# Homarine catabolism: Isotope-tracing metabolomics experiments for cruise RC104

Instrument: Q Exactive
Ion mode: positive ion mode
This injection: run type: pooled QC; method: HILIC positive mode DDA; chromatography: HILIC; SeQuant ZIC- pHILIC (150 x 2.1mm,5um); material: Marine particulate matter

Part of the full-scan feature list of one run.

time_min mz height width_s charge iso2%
9.00 240.8818 8.6e3 17 - -
9.02 130.0499 4.3e4 23 - -
9.02 243.9578 2.6e4 37 - -
9.02 467.7259 1.2e4 30 - -
9.02 114.9867 1.1e4 12 - -
9.02 185.9567 1.1e4 45 - -
9.02 167.0613 8.6e3 26 - -
9.05 241.9597 2.3e4 52 - -
9.05 226.9859 1.9e4 45 - -
9.05 238.0933 7.8e3 16 - -
9.05 142.1226 7.6e3 26 - -
9.07 186.0423 1.3e4 44 - -
9.07 112.0620 1.2e4 72 - -
9.07 222.1334 1.2e4 34 - -
9.07 199.1692 7.9e3 11 - -
9.09 347.8861 2.4e4 45 - -
9.09 302.9344 1.4e4 54 - -
9.09 222.1086 1.1e4 29 - -
9.09 73.0848 1.1e4 53 - -
9.09 74.5312 9.8e3 55 - -
9.09 536.1649 9.1e3 63 - -
9.09 159.0303 8.7e3 42 - -
9.12 140.0375 1.9e4 30 - -
9.12 209.0519 1.0e4 43 - -
9.12 222.1123 9.0e3 54 - -
9.13 171.0490 3.7e4 53 - -
9.13 119.0898 2.6e4 26 - -
9.16 228.1342 3.4e4 16 - -
9.16 159.0764 2.5e4 43 - -
9.16 83.5364 1.0e4 13 - -
9.16 141.1134 9.1e3 35 - -
9.16 344.7878 8.3e3 11 - -
9.16 142.0025 7.7e3 12 - -
9.18 330.9257 1.8e4 53 - -
9.18 168.0654 1.4e4 55 - -
9.18 442.1915 8.1e3 12 - -
9.21 130.0863 5.5e4 28 - -
9.21 345.8883 1.1e4 44 - -
9.21 84.0813 9.7e3 19 - -
9.21 115.0948 9.3e3 11 - -
9.23 350.8493 1.3e4 45 - -
9.23 184.0443 1.2e4 45 - -
9.23 114.1109 9.6e3 33 - -
9.23 436.3417 8.5e3 24 - -
9.23 454.7555 8.0e3 15 - -
9.25 358.2696 3.2e4 21 1 -
9.25 160.1332 1.3e4 25 - -
9.25 154.1338 1.0e4 28 - -
9.25 119.0834 9.3e3 19 - -
9.25 200.9334 9.2e3 42 - -
9.27 286.9359 1.4e4 54 - -
9.27 115.9643 8.8e3 26 - -
9.27 375.8793 8.7e3 30 - -
9.30 198.1236 3.3e4 19 - -
9.30 288.9337 1.6e4 49 - -
9.30 168.0253 8.2e3 36 - -
9.32 122.6881 1.1e4 34 - -
9.32 123.3942 9.3e3 22 - -
9.32 231.9828 9.1e3 27 - -
9.34 199.0375 4.3e4 48 - -
9.34 156.0785 3.0e4 13 - -
9.34 109.0763 2.4e4 14 - -
9.34 107.0706 1.5e4 67 - -
9.34 110.0841 1.4e4 13 - -
9.34 320.1091 1.1e4 40 - -
9.34 270.0109 1.0e4 40 - -
9.34 188.9513 9.6e3 46 - -
9.34 168.0599 9.3e3 11 - -
9.34 373.8816 7.8e3 21 - -
9.37 283.9726 3.0e4 51 - -
9.37 161.0960 2.6e4 56 - -
9.37 138.0274 1.8e4 120 - -
9.37 157.0284 1.6e4 95 - -
9.37 117.0662 1.3e4 77 - -
9.37 224.9482 1.3e4 49 - -
9.37 315.1546 1.2e4 31 - -
9.37 492.3233 9.6e3 43 - -
9.37 185.0259 8.9e3 31 - -
9.37 236.0738 8.3e3 24 - -
9.37 213.0945 7.8e3 16 - -
9.39 207.0726 3.3e4 188 - -
9.39 349.8839 1.6e4 49 - -
9.39 158.0148 1.6e4 40 - -
9.39 215.0888 1.5e4 26 - -
9.39 221.0232 1.5e4 33 - -
9.39 142.0479 1.1e4 76 - -
9.39 224.0949 1.0e4 23 - -
9.39 287.9681 9.3e3 42 - -
9.39 99.0407 8.8e3 65 - -
9.39 206.1022 8.3e3 43 - -
9.39 284.9878 7.9e3 18 - -
9.42 161.0920 5.7e4 29 - -
9.42 285.9705 3.5e4 52 - -
9.42 244.9441 3.2e4 52 - -
9.42 242.9462 2.8e4 49 - -
9.42 226.0212 1.7e4 45 - -
9.42 185.9197 1.2e4 52 - -
9.42 183.9218 1.2e4 45 - -
9.42 182.1175 1.1e4 18 - -
9.42 226.1072 1.0e4 60 - -
9.42 245.9449 9.6e3 9 - -
9.42 196.0638 9.0e3 14 - -
9.42 304.2479 8.0e3 47 - -
9.44 197.0395 4.3e4 51 - -
9.44 196.0967 2.0e4 17 - -
9.44 144.0517 1.2e4 47 - -
9.44 396.3944 1.1e4 46 - -
9.44 239.9846 9.6e3 25 - -
9.44 186.0359 8.9e3 76 - -
9.44 163.5244 8.4e3 13 - -
9.44 260.9217 8.1e3 28 - -
9.44 246.9417 8.1e3 34 - -
9.46 125.0445 5.2e4 111 - -
9.46 173.0470 3.4e4 55 - -
9.46 437.9963 1.9e4 45 - -
9.46 158.1651 1.9e4 42 - -
9.46 201.0389 1.8e4 29 - -
9.46 143.0550 1.6e4 49 - -
9.46 164.0916 1.4e4 55 - -
9.46 116.0021 1.4e4 73 - -
9.46 83.5364 1.4e4 9 - -
9.46 352.9799 1.2e4 32 - -
9.46 438.9974 1.1e4 38 - -
9.46 186.1851 9.9e3 46 - -
9.46 229.1989 9.7e3 24 - -
9.49 140.0042 2.5e4 42 - -
9.49 332.9236 2.4e4 43 - -
9.49 227.0180 2.0e4 47 - -
9.49 352.8471 1.2e4 29 - -
9.49 414.9801 1.2e4 33 - -
9.49 120.9724 1.1e4 23 - -
9.49 398.9671 1.1e4 38 - -
9.49 83.0380 9.0e3 33 - -
9.49 501.9133 8.6e3 13 - -
9.49 142.0018 8.5e3 10 - -
9.49 286.9713 7.9e3 31 - -
9.51 155.9817 2.7e4 42 - -
9.51 102.0222 2.4e4 58 - -
9.51 192.1229 2.0e4 21 - -
9.51 237.9871 2.0e4 30 - -
9.51 114.0551 1.2e4 30 - -
9.51 442.1915 1.0e4 15 - -
9.51 89.0795 9.6e3 10 - -
9.51 397.9707 9.1e3 25 - -
9.51 116.0938 8.2e3 10 - -
9.54 124.0376 5.1e4 125 - -
9.54 241.0187 3.2e4 43 - -
9.54 220.0929 2.7e4 15 - -
9.54 95.0495 2.7e4 20 - -
9.54 121.0875 2.2e4 15 - -
9.54 396.9697 2.0e4 36 - -
9.54 101.0255 1.7e4 74 - -
9.54 258.9925 1.1e4 10 - -
9.54 288.2027 1.1e4 23 - -
9.54 439.9937 1.1e4 30 - -
9.54 165.0508 1.0e4 44 - -
9.54 319.1147 8.7e3 20 - -
9.54 137.1073 8.3e3 13 - -
9.54 167.0613 8.3e3 37 - -
9.54 243.9471 7.7e3 33 - -
9.54 240.9980 7.5e3 14 - -
9.56 165.0639 5.1e4 61 - -
9.56 122.0846 4.7e4 17 - -
9.56 118.0351 1.9e4 66 - -
9.56 176.1281 1.6e4 23 - -
9.56 121.0812 1.1e4 15 - -
9.56 68.0501 1.1e4 105 - -
9.56 179.1622 9.6e3 46 - -
9.56 199.1692 8.3e3 8 - -
9.56 301.0187 8.0e3 29 - -
9.58 140.0211 2.5e4 91 - -
9.58 224.0365 1.2e4 63 - -
9.58 166.0734 1.0e4 22 - -
9.58 260.9904 9.6e3 14 - -
9.58 107.0607 8.2e3 21 - -
9.61 142.0541 5.7e4 105 - -
9.61 166.0709 5.0e4 27 - -
9.61 261.0388 3.8e4 64 - -
9.61 259.0327 2.9e4 36 - -
9.61 284.0986 2.7e4 18 - -
9.61 244.1177 1.5e4 99 - -
9.61 145.0970 1.2e4 57 - -
9.61 117.1137 1.0e4 60 - -
9.61 263.1599 9.7e3 14 - -
9.61 188.0916 9.4e3 33 - -
9.63 167.0677 5.0e4 95 - -
9.63 215.0888 2.0e4 10 - -
9.63 303.9362 2.0e4 11 - -
9.63 156.1018 1.9e4 25 - -
9.63 140.0106 1.7e4 81 - -
9.63 213.0942 1.0e4 10 - -
9.63 93.0218 1.0e4 16 - -
9.63 305.9336 1.0e4 8 - -
9.63 168.0502 1.0e4 53 - -
9.63 186.1124 9.4e3 42 - -
9.63 123.0657 9.1e3 86 - -
9.65 98.9845 5.5e4 50 - -
9.65 182.0236 4.2e4 107 - -
9.65 177.0545 1.6e4 113 - -
9.65 286.9763 1.5e4 34 - -
9.65 153.0900 1.4e4 12 - -
9.65 244.9839 1.0e4 29 - -
9.65 208.1695 8.8e3 26 - -
9.67 242.0204 2.2e4 33 - -
9.67 146.0923 1.8e4 18 - -
9.67 214.9743 1.4e4 40 - -
9.67 184.1331 1.2e4 12 - -
9.67 126.0349 1.0e4 53 - -
9.67 288.9735 9.8e3 23 - -
9.67 234.1334 9.1e3 24 - -
9.67 258.9846 8.8e3 13 - -
9.67 153.0505 8.6e3 34 - -
9.67 384.3580 7.7e3 18 - -
9.70 126.0413 4.3e4 124 - -
9.70 143.0675 1.8e4 15 - -
9.70 143.0107 1.5e4 72 - -
9.70 301.9386 1.2e4 11 - -
9.70 256.9872 1.1e4 19 - -
9.70 355.3678 1.1e4 42 - -
9.70 379.8261 8.7e3 18 - -
9.70 377.8287 8.4e3 13 - -
9.70 111.0205 8.0e3 10 - -
9.72 239.9567 4.1e4 38 - -
9.72 252.1439 1.9e4 35 - -
9.72 244.9121 1.3e4 12 - -
9.72 160.0213 8.3e3 10 - -
9.74 199.9977 1.9e4 23 - -
9.74 215.0886 1.8e4 12 - -
9.74 133.0987 1.6e4 10 - -
9.74 187.1440 1.5e4 112 - -
9.74 142.1226 8.2e3 33 - -
9.74 204.0866 8.1e3 12 - -
9.77 237.9590 2.9e4 39 - -
9.77 95.0495 2.0e4 16 - -
9.77 143.0301 2.0e4 85 - -
9.77 335.8763 1.9e4 34 - -
9.77 198.9303 1.7e4 29 - -
9.77 241.9540 1.5e4 32 - -
9.77 152.0738 1.3e4 15 - -
9.77 220.0123 8.0e3 21 - -
9.77 139.9722 7.7e3 22 - -
9.79 303.1547 3.8e4 19 1 -
9.79 242.9867 1.6e4 38 - -
9.79 172.1330 1.3e4 26 - -
9.79 318.9847 1.1e4 20 - -
9.79 180.9988 7.5e3 17 - -
9.81 200.9941 3.8e4 47 1 -
9.81 182.0940 3.6e4 15 - -
9.81 333.8790 2.2e4 33 - -
9.81 470.3697 1.4e4 21 - -
9.84 235.6884 1.5e4 4 - -
9.84 180.1018 1.2e4 24 - -
9.84 163.0752 8.3e3 12 - -
9.84 187.1262 8.2e3 17 - -
9.86 216.9629 1.8e4 51 - -
9.86 331.8815 1.3e4 18 - -
9.86 347.8530 1.0e4 20 - -
9.86 128.0706 9.7e3 18 - -
9.86 201.0868 9.1e3 26 - -
9.88 392.2871 1.2e4 66 - -
9.88 227.9332 1.1e4 21 - -
9.88 292.8874 1.1e4 22 - -
9.90 203.0431 1.8e4 19 - -
9.90 263.9098 1.5e4 16 - -
9.90 277.9059 1.1e4 18 - -
9.90 122.6881 8.8e3 18 - -
9.90 212.0201 8.0e3 9 - -
9.92 144.0784 3.5e4 11 - -
9.92 127.0503 1.8e4 43 - -
9.92 140.9971 1.6e4 12 - -
9.92 262.9499 1.3e4 14 - -
9.92 202.9915 1.0e4 31 - -
9.95 170.0480 3.4e4 46 - -
9.95 179.0403 2.2e4 7 - -
9.95 218.9601 1.5e4 26 - -
9.95 291.9327 1.4e4 13 - -
9.95 218.1497 1.1e4 19 - -
9.95 217.0073 1.1e4 22 - -
9.97 131.7100 3.2e4 12 - -
9.97 132.4954 3.1e4 12 - -
9.97 136.0754 3.0e4 30 - -
9.97 251.9332 1.5e4 17 - -
9.97 126.0774 1.5e4 50 - -
9.97 151.0422 1.4e4 17 - -
9.97 260.1492 1.4e4 14 - -
9.97 167.0431 1.1e4 83 - -
9.99 173.0920 4.3e4 21 - -
9.99 132.0736 2.2e4 11 - -
9.99 196.9325 1.4e4 24 - -
9.99 88.1126 1.2e4 54 - -
9.99 157.9384 1.1e4 15 - -
10.01 245.1858 4.3e4 18 - -
10.01 165.0545 2.0e4 24 - -
10.01 101.0713 1.2e4 11 - -
10.01 385.8491 1.2e4 9 - -
10.01 159.0303 1.0e4 17 - -
10.01 261.9839 9.8e3 21 - -
10.01 249.9356 8.6e3 20 - -
10.01 236.0737 8.1e3 31 - -
10.03 95.0495 2.6e4 9 - -
10.03 83.0380 1.2e4 28 - -
10.03 258.9901 1.1e4 21 - -
10.03 107.0607 1.0e4 12 - -
10.03 191.1106 9.7e3 5 - -
10.03 91.5428 8.4e3 14 - -
10.06 190.1437 3.9e4 17 - -
10.08 240.0227 4.1e4 62 - -
10.08 172.0368 4.0e4 40 - -
10.08 294.8846 2.3e4 14 - -
10.08 106.0529 1.9e4 11 - -
10.08 216.0960 1.3e4 90 - -
10.08 172.1524 1.3e4 55 - -
10.08 574.0344 1.1e4 11 - -
10.08 313.1430 1.1e4 81 - -
10.08 217.1069 1.0e4 22 - -
10.09 115.5573 4.0e4 27 - -
10.09 135.0841 2.3e4 39 - -
10.09 208.9841 1.3e4 6 - -
10.09 173.9914 8.7e3 14 - -
10.11 759.0130 4.6e4 34 - -
10.11 761.0101 3.5e4 22 - -
10.11 136.0215 1.2e4 13 - -
10.13 135.1300 4.2e4 19 - -
10.13 135.0243 1.8e4 17 - -
10.16 95.0495 2.9e4 24 - -
10.16 134.9654 2.9e4 11 - -
10.16 135.1580 2.7e4 16 - -
10.16 275.9555 2.3e4 8 - -
10.16 115.0589 2.1e4 69 - -
10.16 135.0713 2.0e4 6 - -
10.16 167.1058 2.0e4 11 - -
10.16 213.0945 1.1e4 28 - -
10.18 755.0191 4.4e4 25 - -
10.18 134.9643 3.3e4 16 - -
10.18 134.9360 2.5e4 12 - -
10.18 135.0219 2.4e4 15 - -
10.20 134.6435 4.7e4 16 - -
10.20 130.0629 4.4e4 8 - -
10.20 73.0290 3.7e4 16 - -
10.20 171.9944 1.8e4 25 - -
10.20 164.1167 1.7e4 14 - -
10.20 65.0228 1.6e4 11 - -
10.20 169.1062 1.6e4 10 - -
10.22 179.0735 5.6e4 15 - -
10.22 120.0241 5.6e4 12 - -
10.22 61.0114 2.8e4 15 - -
10.22 215.0889 1.7e4 30 - -
10.22 110.0715 1.7e4 29 - -
10.22 206.9874 1.5e4 9 - -
10.24 174.1124 3.3e4 15 - -
10.24 62.0192 3.1e4 14 - -
10.24 216.0955 1.5e4 24 - -
10.24 123.6437 1.1e4 10 - -
10.26 134.9010 5.4e4 10 - -
10.26 135.0636 4.1e4 15 - -
10.26 114.0552 3.7e4 14 - -
10.26 167.9576 2.6e4 16 - -
10.26 88.0220 2.5e4 22 - -
10.26 135.0693 2.3e4 14 - -
10.26 753.0217 2.1e4 33 - -
10.26 123.6662 1.5e4 26 - -
10.28 67.0423 2.9e4 19 - -
10.28 143.1542 1.8e4 45 - -
10.28 74.0607 1.6e4 30 - -
10.28 102.5359 1.3e4 13 - -
10.30 84.0579 3.1e4 29 - -
10.30 135.0665 3.0e4 20 - -
10.30 178.1225 2.5e4 35 - -
10.30 135.1936 2.4e4 16 - -
10.30 90.0611 2.0e4 12 - -
10.30 220.9607 1.9e4 67 - -
10.30 226.1588 1.7e4 58 - -
10.30 91.0547 1.4e4 8 - -
10.32 503.0505 3.3e4 33 - -
10.32 716.0247 3.0e4 61 - -
10.32 136.0215 2.0e4 17 - -
10.32 258.9896 1.3e4 18 - -
10.34 720.0186 3.8e4 57 - -
10.34 202.0406 2.5e4 95 - -
10.34 722.0155 2.3e4 31 - -
10.34 115.0602 2.1e4 38 - -
10.34 578.5601 1.6e4 5 - -
10.34 187.1440 1.4e4 26 - -
10.37 720.0541 3.4e4 56 - -
10.37 101.0713 2.5e4 30 - -
10.37 91.0411 2.0e4 58 - -
10.37 129.4462 1.8e4 10 - -
10.37 714.0277 1.6e4 75 - -
10.39 450.0473 5.2e4 33 - -
10.39 166.0531 3.6e4 38 - -
10.39 218.1133 3.2e4 55 - -
10.39 262.1454 3.1e4 12 - -
10.39 130.0499 2.9e4 29 - -
10.39 357.2856 2.4e4 16 - -
10.39 610.0549 2.0e4 21 - -
10.39 106.0528 1.9e4 57 - -
10.39 195.0067 1.9e4 63 - -
10.39 128.6874 1.7e4 11 - -
10.39 90.5263 1.4e4 17 - -
10.39 157.1699 1.2e4 21 - -
